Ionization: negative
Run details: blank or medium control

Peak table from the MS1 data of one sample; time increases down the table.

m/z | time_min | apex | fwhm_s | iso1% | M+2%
136.008 | 0.18 | 1.7e5 | 14 | - | -
83.012 | 0.25 | 1.4e5 | 28 | - | -
125.023 | 0.28 | 1.1e5 | 14 | - | -
266.031 | 0.32 | 1.1e5 | 14 | - | -
296.042 | 0.32 | 9.9e4 | 14 | - | -
105.018 | 0.35 | 1.1e5 | 69 | - | -
197.080 | 0.35 | 9.9e4 | 18 | - | -
284.052 | 0.39 | 1.3e5 | 14 | - | -
153.029 | 0.39 | 1.2e5 | 30 | - | -
111.936 | 0.39 | 9.7e4 | 26 | - | -
258.005 | 0.39 | 9.1e4 | 14 | - | -
255.123 | 0.42 | 1.3e5 | 65 | - | -
173.044 | 0.42 | 1.1e5 | 12 | - | -
102.063 | 0.46 | 1.1e5 | 18 | - | -
116.985 | 0.46 | 1.0e5 | 22 | - | -
241.107 | 0.49 | 1.7e5 | 51 | - | -
265.147 | 0.49 | 1.3e5 | 51 | - | -
393.058 | 0.52 | 1.3e5 | 55 | - | -
213.075 | 0.52 | 1.2e5 | 41 | - | -
139.050 | 0.52 | 1.0e5 | 11 | - | -
149.944 | 0.52 | 9.0e4 | 38 | - | -
193.025 | 0.55 | 1.3e5 | 20 | - | -
163.060 | 0.55 | 1.3e5 | 14 | - | -
101.006 | 0.55 | 1.1e5 | 18 | - | -
238.046 | 0.55 | 8.9e4 | 9 | - | -
142.964 | 0.58 | 1.1e5 | 12 | - | -
273.088 | 0.61 | 1.4e5 | 75 | - | -
112.014 | 0.61 | 1.3e5 | 26 | - | -
80.010 | 0.61 | 1.1e5 | 20 | - | -
334.030 | 0.61 | 9.4e4 | 20 | - | -
126.903 | 0.61 | 8.0e4 | 15 | - | -
174.980 | 0.64 | 1.4e5 | 33 | - | -
280.235 | 0.64 | 1.3e5 | 24 | - | -
316.042 | 0.64 | 1.0e5 | 13 | - | -
143.934 | 0.68 | 1.4e5 | 24 | - | -
280.997 | 0.68 | 1.4e5 | 39 | - | -
211.036 | 0.68 | 1.1e5 | 34 | - | -
242.031 | 0.68 | 1.0e5 | 16 | - | -
183.003 | 0.68 | 9.3e4 | 17 | - | -
273.185 | 0.68 | 8.7e4 | 20 | - | -
